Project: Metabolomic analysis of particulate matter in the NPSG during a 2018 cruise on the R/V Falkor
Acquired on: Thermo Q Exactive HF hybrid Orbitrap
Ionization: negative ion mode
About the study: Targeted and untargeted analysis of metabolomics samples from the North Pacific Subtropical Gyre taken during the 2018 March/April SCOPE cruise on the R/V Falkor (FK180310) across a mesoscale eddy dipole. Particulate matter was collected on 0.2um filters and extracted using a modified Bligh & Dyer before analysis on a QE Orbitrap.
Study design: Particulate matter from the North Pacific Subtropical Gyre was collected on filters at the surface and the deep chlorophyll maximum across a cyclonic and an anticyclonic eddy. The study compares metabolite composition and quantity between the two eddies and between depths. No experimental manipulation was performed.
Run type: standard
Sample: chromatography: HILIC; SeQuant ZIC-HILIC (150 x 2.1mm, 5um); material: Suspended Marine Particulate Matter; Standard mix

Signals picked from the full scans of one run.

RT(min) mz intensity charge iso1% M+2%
8.77 90.970 1.4e6 - - -
8.83 178.814 6.1e5 - - -
8.85 96.969 8.4e5 - - -
8.89 60.983 9.8e5 - - -
8.92 76.990 1.3e6 - - -
8.95 169.833 6.4e5 - - -
8.95 167.836 6.4e5 - - -
8.98 132.867 1.4e6 - - -
8.98 244.083 1.2e6 - - -
9.04 134.864 9.9e5 - - -
9.07 106.040 5.6e6 - - -
9.07 107.035 1.6e6 - - -
9.07 132.056 1.4e6 - - -
9.07 109.040 8.9e5 - - -
9.07 145.051 7.5e5 - - -
9.07 130.040 5.9e5 - - -
9.11 253.093 8.7e5 - - -
9.12 289.070 9.2e5 1 11 31
9.17 129.892 1.0e6 - - -
9.21 131.889 1.6e6 - - -
9.33 61.987 1.7e6 - - -
9.36 132.867 1.2e6 - - -
9.38 111.926 7.5e5 - - -
9.43 106.040 4.1e6 - - -
9.43 61.987 2.4e6 - - -
9.43 168.916 8.2e5 - - -
9.43 145.051 5.9e5 - - -
9.47 133.886 1.4e6 - - -
9.49 92.927 8.7e5 - - -
9.50 114.919 1.3e6 1 9 11
9.50 188.879 9.7e5 - - -
9.52 110.925 6.6e6 1 13 81
9.53 130.888 3.9e7 1 11 42
9.53 134.882 2.7e6 1 6 8
9.55 128.891 3.5e7 1 13 -
9.55 224.812 3.3e6 1 23 82
9.55 186.882 7.5e5 - - -
9.55 204.848 6.5e5 - - -
9.55 219.087 6.1e5 1 10 -
9.56 222.815 1.7e6 - - -
9.56 206.845 1.1e6 1 25 63
9.56 170.913 7.1e5 - - -
9.56 784.151 6.5e5 1 38 -
9.58 61.987 3.9e6 - - -
9.58 228.806 1.1e6 1 21 -
9.64 96.969 4.4e6 1 2 41
9.67 92.959 3.4e6 1 15 40
9.70 455.098 8.2e5 - - -
9.76 150.949 1.0e6 - - -
9.79 132.867 1.3e6 - - -
9.79 152.947 6.3e5 - - -
9.84 169.833 7.0e5 - - -
9.84 167.836 6.2e5 - - -
9.88 239.115 1.6e6 1 10 -
9.93 344.040 2.6e6 1 13 -
9.93 134.981 1.5e6 - - -
9.94 203.056 8.0e5 - - -
9.96 60.983 8.1e5 - - -
9.96 85.028 6.3e5 - - -
9.97 103.039 7.0e6 1 5 4
9.97 117.018 2.1e6 1 5 -
9.97 133.984 1.4e6 - - -
9.99 134.981 1.6e6 - - -
10.00 106.040 5.3e6 - - -
10.00 83.024 1.6e6 - - -
10.00 107.035 1.4e6 - - -
10.00 109.040 1.0e6 - - -
10.00 91.029 8.3e5 - - -
10.00 145.051 6.0e5 - - -
10.08 134.981 1.8e6 - - -
10.08 61.001 8.8e5 - - -
10.08 123.901 7.0e5 - - -
10.12 75.993 2.0e6 - - -
10.21 134.981 1.7e6 - - -
10.23 60.983 9.5e5 - - -
10.38 76.990 2.2e6 - - -
10.38 61.002 6.3e5 - - -
10.42 124.006 5.7e6 1 2 5
10.42 60.983 9.5e5 - - -
10.44 75.993 1.9e6 - - -
10.45 337.906 1.0e6 - - -
10.47 205.071 8.3e5 - - -
10.51 139.960 6.6e5 - - -
10.59 94.979 5.2e6 - - -
10.60 107.035 1.4e6 - - -
10.62 60.983 9.6e5 - - -
10.63 60.983 8.0e5 - - -
10.65 109.040 1.2e6 - - -
10.69 134.981 1.6e6 - - -
10.71 273.988 9.1e5 - - -
10.72 187.061 8.4e5 - - -
10.75 145.061 1.1e6 - - -
10.80 195.050 1.8e6 1 9 -
10.81 267.072 2.6e6 1 11 -
10.83 353.149 1.2e6 - - -
10.89 132.983 6.7e6 - - -
10.89 133.984 1.8e6 - - -
10.89 76.969 7.9e5 - - -
10.92 165.018 2.8e6 1 11 -
10.92 134.981 1.8e6 - - -
10.92 121.028 1.3e6 - - -
10.96 106.040 4.2e6 - - -
10.98 107.035 1.6e6 - - -
10.98 145.051 6.9e5 - - -
10.99 75.993 2.0e6 - - -
11.02 76.990 2.4e6 - - -
11.02 155.999 7.3e5 - - -
11.04 134.981 1.7e6 - - -
11.14 191.975 6.7e5 - - -
11.17 106.040 4.6e6 - - -
11.17 83.024 1.2e6 - - -
11.22 225.099 1.5e6 1 11 -
11.28 61.001 1.0e6 - - -
11.28 148.961 1.0e6 - - -
11.37 138.022 2.7e6 1 4 -
11.37 75.993 2.1e6 - - -
11.38 346.056 1.5e6 - - -
11.38 60.983 8.8e5 - - -
11.38 192.972 7.1e5 - - -
11.38 351.041 6.4e5 1 20 -
11.40 134.981 1.8e6 - - -
11.41 107.035 2.0e6 1 6 -
11.41 118.040 7.0e5 - - -
11.41 131.035 6.4e5 - - -
11.46 83.024 1.6e6 - - -
11.46 145.051 1.0e6 - - -
11.46 68.013 7.1e5 - - -
11.46 148.051 6.4e5 - - -
11.46 65.013 6.1e5 - - -
11.47 133.984 1.7e6 1 5 -
11.47 60.870 6.3e5 - - -
11.53 146.045 3.4e6 1 6 -
11.53 76.990 2.5e6 - - -
11.55 186.025 9.0e5 - - -
11.59 134.981 1.9e6 - - -
11.61 74.993 1.5e7 - - -
11.64 317.055 1.9e6 1 11 -
11.64 134.981 1.7e6 - - -
11.64 61.001 9.6e5 - - -
11.70 60.869 6.6e5 - - -
11.73 353.149 1.2e6 - - -
11.74 341.109 1.7e6 1 15 -
11.76 106.040 4.6e6 - - -
11.76 91.029 8.2e5 - - -
11.77 60.983 9.9e5 - - -
11.80 134.981 1.8e6 - - -
11.80 190.974 1.6e6 - - -
11.82 76.990 2.3e6 - - -
11.91 106.040 4.7e6 - - -
11.91 109.040 1.5e6 - - -
11.91 83.024 1.4e6 - - -
11.91 145.051 8.1e5 - - -
11.92 133.984 1.7e6 - - -
11.94 60.983 9.3e5 - - -
12.04 90.970 2.6e6 - - -
12.09 134.981 1.7e6 - - -
12.09 558.065 1.0e6 1 18 -
12.09 121.043 6.1e5 - - -
12.12 60.983 1.0e6 - - -
12.15 62.996 6.0e6 - - -
12.18 61.001 7.7e5 - - -
12.19 121.043 1.9e6 - - -
12.21 117.018 6.0e7 1 4 1
12.21 73.028 5.9e6 - - -
12.21 156.998 1.5e6 - - -
12.21 99.008 1.3e6 - - -
12.22 60.967 6.2e5 - - -
12.25 60.870 6.0e5 - - -
12.27 167.996 1.7e6 - - -
12.27 147.029 7.1e5 - - -
12.28 106.040 5.7e6 1 6 -
12.28 107.035 2.0e6 - - -
12.28 83.024 1.6e6 - - -
12.28 145.051 1.0e6 - - -
12.28 132.056 1.0e6 - - -
12.28 91.029 9.6e5 - - -
12.28 171.006 8.1e5 - - -
12.28 92.024 7.1e5 - - -
12.28 131.035 6.3e5 - - -
12.28 66.009 6.1e5 - - -
12.28 65.013 6.0e5 - - -
12.31 606.075 1.6e6 1 18 -
12.31 213.078 1.3e6 - - -
12.42 134.981 1.7e6 - - -
12.42 61.017 7.5e5 - - -
12.46 134.981 1.5e6 - - -
12.51 60.983 7.4e5 - - -
12.52 75.993 1.9e6 - - -
12.60 133.984 1.5e6 1 6 -
12.63 60.983 8.8e5 - - -
12.67 134.981 1.6e6 - - -
12.70 221.060 9.3e5 - - -
12.75 83.024 1.2e6 - - -
12.77 60.967 6.6e5 - - -
12.87 61.001 1.0e6 - - -
12.89 305.088 1.2e6 1 17 -
12.93 134.981 1.7e6 - - -
12.93 83.024 1.4e6 - - -
12.93 60.983 9.2e5 - - -
12.93 65.013 6.3e5 - - -
12.93 68.013 6.2e5 - - -
12.98 259.023 7.1e5 - - -
13.02 145.051 8.4e5 - - -
13.04 134.981 1.6e6 - - -
13.13 75.993 1.9e6 - - -
13.14 134.981 1.5e6 - - -
13.14 60.967 8.0e5 - - -
13.14 61.017 7.0e5 - - -
13.19 60.983 9.6e5 - - -
13.23 60.983 9.6e5 - - -
13.25 565.048 1.6e6 1 24 -
13.26 75.993 1.9e6 - - -
13.26 134.981 1.4e6 - - -
13.31 61.115 6.7e5 - - -
13.31 60.869 6.4e5 - - -
13.34 132.056 9.1e5 - - -
13.44 60.983 9.8e5 - - -
13.46 60.967 6.4e5 - - -
13.50 150.970 2.6e6 - - -
13.52 186.947 6.7e6 1 3 33
13.52 90.970 2.7e6 - - -
13.53 60.983 9.4e5 - - -
13.55 107.035 1.9e6 - - -
13.55 91.029 9.4e5 - - -
13.56 106.040 5.6e6 1 5 -
13.56 109.040 1.5e6 1 6 -
13.56 83.024 1.5e6 - - -
13.56 145.051 7.6e5 - - -
13.56 68.013 6.1e5 - - -
13.56 61.017 6.0e5 - - -
13.69 107.035 1.8e6 - - -
13.69 132.056 1.2e6 - - -
13.69 96.959 6.6e5 - - -
13.73 134.981 1.5e6 - - -
13.85 106.040 4.0e6 - - -
13.88 134.981 1.5e6 - - -
13.88 133.984 1.4e6 - - -
13.90 101.023 1.8e6 - - -
13.94 118.941 1.4e6 - - -
13.96 336.834 1.3e6 - - -
13.97 218.894 2.4e6 - - -
13.97 217.897 1.9e6 - - -
13.97 140.976 1.2e6 - - -
13.97 96.941 1.1e6 - - -
13.97 60.983 1.1e6 - - -
13.97 95.983 9.7e5 - - -
13.99 138.970 4.9e6 - - -
13.99 317.861 6.6e5 - - -
14.00 97.958 6.7e6 - - -
14.00 79.956 3.7e6 - - -
14.00 216.909 2.3e6 - - -
14.00 60.008 1.6e6 - - -
14.00 61.001 1.2e6 - - -
14.02 96.959 8.0e8 1 0 5
14.02 196.923 9.8e6 - - -
14.02 101.023 2.6e6 - - -
14.02 330.842 2.6e6 - - -
14.02 195.926 1.8e6 - - -
14.02 434.800 1.6e6 1 35 51
14.03 194.927 1.1e8 - - -
14.03 314.865 3.1e7 1 14 25
14.03 216.897 1.4e7 - - -
14.03 532.769 1.8e6 1 34 53
14.03 196.931 1.7e6 - - -
14.03 412.832 1.4e6 - - -
14.03 176.916 1.2e6 - - -
14.03 318.857 8.6e5 - - -
14.05 338.831 6.5e5 - - -
14.06 61.996 9.6e5 - - -
14.09 60.983 1.1e6 - - -
14.11 232.874 1.2e6 - - -
14.12 97.205 7.0e5 - - -
14.14 344.040 6.6e5 - - -
14.14 96.713 6.5e5 - - -
14.14 689.089 6.5e5 - - -
14.15 60.992 6.1e8 1 1 1
14.15 136.939 1.8e7 1 14 13
14.15 152.917 1.7e6 - - -
14.20 68.013 6.6e5 - - -
14.20 65.013 6.1e5 - - -
14.24 256.877 1.2e6 - - -
14.24 60.967 8.4e5 - - -
14.26 148.051 8.5e5 - - -
14.26 136.051 7.2e5 - - -
14.26 61.017 6.0e5 - - -
14.30 60.983 1.0e6 - - -
14.35 83.024 1.8e6 - - -
14.35 109.040 1.8e6 - - -
14.35 174.937 8.0e5 - - -
14.35 68.013 6.9e5 - - -
14.35 82.029 6.5e5 - - -
14.35 105.045 6.4e5 - - -
14.36 61.115 6.2e5 - - -
14.36 60.870 6.0e5 - - -
14.41 194.930 1.1e6 - - -
14.41 60.983 9.1e5 - - -
14.47 101.023 2.2e6 - - -
14.53 60.983 9.0e5 - - -
14.57 106.040 7.5e6 1 5 1
14.57 107.035 2.9e6 1 3 -
14.57 132.056 1.8e6 - - -
14.57 145.051 1.2e6 - - -
14.57 91.029 1.1e6 - - -
14.57 131.035 8.7e5 - - -
14.57 118.040 7.8e5 - - -
14.57 120.056 7.7e5 - - -
14.57 171.067 7.0e5 - - -
14.57 130.040 6.7e5 - - -
14.57 157.051 6.5e5 - - -
14.57 163.062 6.2e5 - - -
14.57 122.035 6.0e5 - - -
14.59 134.981 1.2e6 - - -
14.62 166.965 8.7e5 - - -
14.70 74.993 1.3e7 - - -
14.74 61.001 9.7e5 - - -
14.80 60.982 7.0e5 - - -
14.83 60.983 8.7e5 - - -
14.85 76.990 2.0e6 - - -
14.89 106.040 7.1e6 - - -
14.89 107.035 2.5e6 1 4 -
14.89 109.040 2.4e6 - - -
14.89 83.024 2.2e6 - - -
14.89 132.056 1.2e6 - - -
14.89 145.051 9.2e5 - - -
14.89 68.013 8.7e5 - - -
14.89 65.013 8.6e5 - - -
14.89 92.024 8.6e5 - - -
14.89 136.051 8.5e5 - - -
14.89 148.051 7.6e5 - - -
14.89 82.029 7.0e5 - - -
14.89 122.035 6.5e5 - - -
14.89 66.009 5.9e5 - - -
14.92 60.983 8.6e5 - - -
14.95 75.993 1.7e6 1 6 -
14.98 134.981 1.4e6 - - -
14.98 60.983 9.3e5 - - -
15.03 132.983 5.0e6 - - -
15.04 96.959 1.4e6 - - -
15.10 145.051 1.1e6 - - -
15.10 65.013 7.4e5 - - -
15.10 131.035 6.7e5 - - -
15.10 120.056 6.2e5 - - -
15.12 60.983 9.0e5 - - -
15.21 109.040 2.1e6 - - -
15.21 68.013 7.3e5 - - -
15.21 92.024 6.9e5 - - -
15.22 83.024 1.8e6 - - -
15.24 134.981 1.4e6 - - -
15.31 134.981 1.5e6 - - -
15.33 90.970 2.9e6 - - -
15.33 60.869 5.9e5 - - -
15.42 101.023 1.8e6 - - -
15.48 134.981 1.2e6 - - -
15.48 60.983 9.3e5 - - -
15.51 83.024 2.0e6 - - -
15.51 60.967 6.5e5 - - -
15.54 109.040 2.0e6 1 6 -
15.55 122.035 7.6e5 - - -
15.60 106.040 9.6e6 1 6 2
15.60 107.035 4.0e6 1 4 -
15.60 132.056 2.0e6 1 7 -
15.60 91.029 1.6e6 - - -
15.60 145.051 1.3e6 - - -
15.60 105.045 1.1e6 - - -
15.60 60.983 1.1e6 - - -
15.60 148.051 1.0e6 - - -
15.60 171.067 9.1e5 - - -
15.60 157.051 9.1e5 - - -
15.60 121.051 9.0e5 - - -
15.60 131.035 8.9e5 - - -
15.60 130.040 8.6e5 - - -
15.60 120.056 8.1e5 - - -
15.60 134.035 7.9e5 - - -
15.60 118.040 7.8e5 - - -
15.60 92.024 7.6e5 - - -
15.60 136.051 7.5e5 - - -
15.60 133.051 5.9e5 - - -
15.61 163.062 6.0e5 - - -
15.63 134.981 1.3e6 - - -
15.63 61.001 1.1e6 - - -
15.63 65.013 7.4e5 - - -
15.73 60.983 9.1e5 - - -
15.84 133.984 1.4e6 - - -
15.84 134.981 1.3e6 - - -
15.90 94.979 1.8e6 - - -
15.92 60.983 9.2e5 - - -
16.01 106.040 6.4e6 - - -
16.01 83.024 2.2e6 - - -
16.01 109.040 2.1e6 1 7 -
16.01 145.051 1.1e6 - - -
16.01 68.013 9.5e5 - - -
16.01 65.013 7.4e5 - - -
16.01 82.029 7.2e5 - - -
16.01 92.024 7.1e5 - - -
16.02 101.023 2.0e6 - - -
16.11 60.983 8.7e5 - - -
16.23 131.035 7.3e5 - - -
16.23 61.002 7.1e5 - - -
16.23 122.035 6.9e5 - - -
16.25 60.983 1.0e6 - - -
